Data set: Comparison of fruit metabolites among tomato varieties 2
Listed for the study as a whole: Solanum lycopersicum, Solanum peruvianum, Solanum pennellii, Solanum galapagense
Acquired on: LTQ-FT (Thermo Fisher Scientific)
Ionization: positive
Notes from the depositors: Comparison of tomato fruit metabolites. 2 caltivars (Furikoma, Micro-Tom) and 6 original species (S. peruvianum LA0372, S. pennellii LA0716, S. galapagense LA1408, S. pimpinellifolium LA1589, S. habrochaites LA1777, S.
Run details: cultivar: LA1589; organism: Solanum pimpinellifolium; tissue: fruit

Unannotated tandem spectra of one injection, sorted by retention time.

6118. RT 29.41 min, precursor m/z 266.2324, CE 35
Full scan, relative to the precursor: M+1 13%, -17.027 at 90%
**abundant [50-100%]** 237.975
**less abundant [10-50%]** 174.028; 202.055
**low abundance [0-10%]** 149.110; 166.126; 167.109; 195.045; 202.989; 221.112; 222.017; 223.181; 225.063; 239.057; 248.088; 249.073; 250.875

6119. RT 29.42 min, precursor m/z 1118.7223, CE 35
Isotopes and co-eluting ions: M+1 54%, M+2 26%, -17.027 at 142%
**abundant [50-100%]** 776.341; 956.431; 1034.668
**less abundant [10-50%]** 575.841; 610.429; 811.050; 955.232; 960.500; 987.813
**low abundance [0-10%]** 1100.668

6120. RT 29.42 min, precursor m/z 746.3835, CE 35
**abundant [50-100%]** 584.282
**less abundant [10-50%]** 566.317
**low abundance [0-10%]** 728.307

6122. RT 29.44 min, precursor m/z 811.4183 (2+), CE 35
**abundant [50-100%]** 737.038
**less abundant [10-50%]** 666.403; 679.985; 680.596; 723.080; 736.403; 788.401; 1165.553
**low abundance [0-10%]** 308.285; 728.109; 737.882; 780.336; 789.099; 793.639; 794.390; 802.105; 995.478; 1065.454; 1066.469; 1164.552; 1166.550; 1221.565; 1222.481; 1223.386

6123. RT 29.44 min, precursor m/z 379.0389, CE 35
**abundant [50-100%]** 310.988
**less abundant [10-50%]** 309.984

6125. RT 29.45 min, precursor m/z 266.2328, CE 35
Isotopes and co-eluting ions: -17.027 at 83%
**abundant [50-100%]** 202.033; 237.980
**less abundant [10-50%]** 167.080; 249.147
**low abundance [0-10%]** 138.091; 166.085; 173.998; 175.090; 202.942; 223.060; 248.249

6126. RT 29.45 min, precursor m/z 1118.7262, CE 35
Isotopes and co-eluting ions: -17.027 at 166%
**abundant [50-100%]** 681.271; 956.556; 1100.061; 1100.756
**less abundant [10-50%]** 585.277; 794.276; 878.744; 938.494; 1058.315

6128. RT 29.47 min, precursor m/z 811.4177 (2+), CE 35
**abundant [50-100%]** 736.969
**less abundant [10-50%]** 666.222; 680.246; 680.983; 722.977; 788.504; 793.699; 1165.532
**low abundance [0-10%]** 308.305; 666.984; 727.753; 728.442; 789.495; 794.517; 802.109; 995.580; 1065.385; 1066.438; 1067.415; 1164.552; 1166.450; 1221.518; 1222.535

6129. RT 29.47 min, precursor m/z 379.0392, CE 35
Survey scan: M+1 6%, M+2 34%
**abundant [50-100%]** 310.970
**less abundant [10-50%]** 309.955

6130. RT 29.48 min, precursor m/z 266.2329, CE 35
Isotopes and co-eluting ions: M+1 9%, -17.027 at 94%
**abundant [50-100%]** 201.921; 238.085
**less abundant [10-50%]** 248.219; 249.083
**low abundance [0-10%]** 138.177; 166.160; 167.129; 173.975; 195.014; 221.229; 223.195; 224.869; 230.136; 239.083; 250.916

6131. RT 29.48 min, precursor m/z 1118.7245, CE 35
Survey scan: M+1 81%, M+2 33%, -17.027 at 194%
**abundant [50-100%]** 794.192; 1100.556
**less abundant [10-50%]** 505.007; 563.272; 582.268; 752.309; 760.538; 817.430; 924.317; 1032.568; 1033.677; 1086.081
**low abundance [0-10%]** 956.516; 968.401; 1042.294

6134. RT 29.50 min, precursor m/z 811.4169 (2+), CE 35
**abundant [50-100%]** 736.769
**less abundant [10-50%]** 666.529; 679.908; 680.511; 723.003; 737.484; 788.315; 1165.533
**low abundance [0-10%]** 308.144; 665.925; 681.435; 727.792; 728.550; 788.932; 793.233; 793.948; 795.111; 801.981; 994.404; 995.345; 1065.611; 1066.556; 1067.538; 1164.493; 1166.580; 1221.502; 1222.513; 1223.500

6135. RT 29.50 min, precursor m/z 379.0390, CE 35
**abundant [50-100%]** 310.977
**less abundant [10-50%]** 309.973

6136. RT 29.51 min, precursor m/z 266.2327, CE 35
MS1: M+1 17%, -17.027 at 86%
**abundant [50-100%]** 201.974; 238.057; 249.087
**less abundant [10-50%]** 248.277
**low abundance [0-10%]** 138.039; 165.990; 167.110; 174.041; 175.043; 195.101; 223.194; 251.006

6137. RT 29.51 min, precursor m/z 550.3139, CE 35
**abundant [50-100%]** 184.044; 532.291
**low abundance [0-10%]** 468.723; 473.240

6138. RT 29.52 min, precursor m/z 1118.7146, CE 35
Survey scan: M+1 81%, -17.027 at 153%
**abundant [50-100%]** 625.610; 645.811; 955.690; 1052.422; 1091.149
**less abundant [10-50%]** 394.246; 662.683; 667.426; 768.343; 907.208; 938.715; 956.536; 1008.318; 1076.077; 1100.329; 1101.110

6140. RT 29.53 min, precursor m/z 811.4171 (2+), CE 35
**abundant [50-100%]** 737.069
**less abundant [10-50%]** 666.159; 680.396; 722.932; 736.338; 788.552; 1165.561
**low abundance [0-10%]** 308.186; 667.026; 671.660; 681.326; 727.992; 793.554; 794.427; 801.983; 995.418; 1065.502; 1066.556; 1164.517; 1166.515; 1221.432; 1222.503

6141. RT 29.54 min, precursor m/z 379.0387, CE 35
**abundant [50-100%]** 310.982
**less abundant [10-50%]** 310.001

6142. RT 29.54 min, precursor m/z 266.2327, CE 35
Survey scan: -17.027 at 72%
**abundant [50-100%]** 201.990; 238.060
**less abundant [10-50%]** 166.126
**low abundance [0-10%]** 167.074; 174.092; 175.105; 196.154; 203.047; 207.236; 221.021; 223.035; 225.140; 228.274; 239.057; 248.307; 249.191; 257.832

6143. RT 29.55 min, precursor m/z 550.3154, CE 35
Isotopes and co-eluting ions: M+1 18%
**abundant [50-100%]** 184.109; 532.324
**low abundance [0-10%]** 468.936

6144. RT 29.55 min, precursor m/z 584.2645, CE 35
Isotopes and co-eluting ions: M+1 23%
**abundant [50-100%]** 566.190
**less abundant [10-50%]** 437.268
**low abundance [0-10%]** 277.204; 308.157; 311.256; 365.175; 419.234; 455.216; 491.218

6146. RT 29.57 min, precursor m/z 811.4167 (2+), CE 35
**abundant [50-100%]** 737.103
**less abundant [10-50%]** 666.216; 680.267; 680.967; 722.826; 736.493; 788.510; 793.971; 1165.552
**low abundance [0-10%]** 308.264; 667.027; 723.457; 727.998; 793.212; 802.083; 994.630; 995.441; 1065.465; 1066.461; 1067.388; 1164.473; 1166.622; 1222.523

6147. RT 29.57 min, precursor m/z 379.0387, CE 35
**abundant [50-100%]** 310.998
**less abundant [10-50%]** 309.999

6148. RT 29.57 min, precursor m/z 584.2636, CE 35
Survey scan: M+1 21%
**abundant [50-100%]** 566.247
**less abundant [10-50%]** 437.127
**low abundance [0-10%]** 277.273; 308.187; 311.232; 365.100; 419.344; 455.223; 491.360; 509.216

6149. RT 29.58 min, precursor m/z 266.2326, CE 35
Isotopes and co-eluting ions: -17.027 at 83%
**abundant [50-100%]** 201.999; 237.990
**less abundant [10-50%]** 248.200; 249.071
**low abundance [0-10%]** 165.962; 167.142; 174.100; 195.128; 203.073; 221.082; 222.976; 224.285; 238.943; 257.739

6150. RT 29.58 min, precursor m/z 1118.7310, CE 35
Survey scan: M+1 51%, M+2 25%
**abundant [50-100%]** 544.152; 809.574; 956.495
**less abundant [10-50%]** 379.860; 670.063; 760.509; 803.244; 817.283; 936.132; 986.888; 987.577

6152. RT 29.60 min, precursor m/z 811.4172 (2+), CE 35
**abundant [50-100%]** 736.916
**less abundant [10-50%]** 666.239; 680.201; 681.051; 722.742; 788.357; 1165.504
**low abundance [0-10%]** 666.973; 723.541; 727.961; 737.972; 789.083; 793.611; 802.116; 994.365; 995.387; 1065.366; 1066.521; 1164.578; 1166.617; 1221.631; 1222.512; 1223.628

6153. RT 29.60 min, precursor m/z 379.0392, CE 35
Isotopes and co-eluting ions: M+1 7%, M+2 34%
**abundant [50-100%]** 310.963
**less abundant [10-50%]** 310.068

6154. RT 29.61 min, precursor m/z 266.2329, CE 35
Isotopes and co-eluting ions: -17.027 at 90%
**abundant [50-100%]** 201.981; 237.965
**less abundant [10-50%]** 248.135; 249.113
**low abundance [0-10%]** 166.095; 167.114; 173.954; 195.122; 202.825; 223.096; 224.906; 257.155; 258.195

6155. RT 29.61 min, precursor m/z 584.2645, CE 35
**abundant [50-100%]** 566.250
**less abundant [10-50%]** 311.307; 437.263
**low abundance [0-10%]** 259.220; 277.104; 308.201; 365.326; 379.137; 419.336; 455.159; 491.214; 534.152

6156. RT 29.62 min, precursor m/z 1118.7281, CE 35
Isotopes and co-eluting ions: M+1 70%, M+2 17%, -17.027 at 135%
**abundant [50-100%]** 794.275; 987.451; 1037.582
**less abundant [10-50%]** 383.397; 386.354; 575.403; 576.667; 679.359; 765.544; 827.665; 893.214; 920.123; 938.306; 944.389; 1055.948; 1074.667; 1100.376

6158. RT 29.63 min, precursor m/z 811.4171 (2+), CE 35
**abundant [50-100%]** 680.423; 737.142
**less abundant [10-50%]** 666.576; 723.094; 736.521; 788.301; 789.029; 1165.510
**low abundance [0-10%]** 290.261; 308.320; 439.219; 665.902; 722.376; 727.808; 728.576; 793.566; 794.498; 802.230; 995.396; 1065.469; 1066.464; 1067.545; 1164.433; 1166.521; 1221.600; 1222.491; 1223.526; 1359.555

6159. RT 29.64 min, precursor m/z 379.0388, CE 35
**abundant [50-100%]** 311.017
**less abundant [10-50%]** 309.925

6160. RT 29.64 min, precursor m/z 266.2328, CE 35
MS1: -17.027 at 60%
**abundant [50-100%]** 202.019; 237.956
**less abundant [10-50%]** 249.100
**low abundance [0-10%]** 166.107; 167.095; 174.082; 195.172; 219.899; 223.148; 229.979; 238.843; 248.288

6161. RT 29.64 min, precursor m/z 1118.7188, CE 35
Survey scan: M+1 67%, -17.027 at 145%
**abundant [50-100%]** 817.186; 824.304; 938.037; 1100.438
**less abundant [10-50%]** 601.205; 775.949; 810.051; 956.042
**low abundance [0-10%]** 1074.620

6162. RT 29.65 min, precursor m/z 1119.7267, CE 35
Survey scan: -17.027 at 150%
**abundant [50-100%]** 617.368; 768.125; 868.477; 956.754; 957.465; 1056.671; 1075.932
**less abundant [10-50%]** 523.457; 626.357; 638.637; 795.361

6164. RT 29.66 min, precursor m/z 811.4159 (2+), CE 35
**abundant [50-100%]** 680.339; 737.081
**less abundant [10-50%]** 666.243; 723.046; 736.467; 788.284; 1165.536
**low abundance [0-10%]** 308.095; 667.041; 681.489; 728.287; 780.457; 789.065; 793.613; 802.179; 994.612; 995.464; 1065.502; 1066.566; 1164.647; 1166.483; 1221.761; 1222.522

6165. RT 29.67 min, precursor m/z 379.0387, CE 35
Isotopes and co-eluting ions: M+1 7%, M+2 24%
**abundant [50-100%]** 310.944
**less abundant [10-50%]** 309.977

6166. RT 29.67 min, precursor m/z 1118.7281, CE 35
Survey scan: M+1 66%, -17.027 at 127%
**abundant [50-100%]** 631.287; 956.202
**less abundant [10-50%]** 487.144; 521.436; 682.363; 696.447; 938.185; 1100.266
**low abundance [0-10%]** 404.952; 809.404

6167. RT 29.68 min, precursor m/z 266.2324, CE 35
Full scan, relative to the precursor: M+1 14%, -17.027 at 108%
**abundant [50-100%]** 237.930
**less abundant [10-50%]** 202.018; 249.238
**low abundance [0-10%]** 119.161; 138.056; 149.097; 166.215; 167.217; 174.139; 194.987; 223.088; 257.797
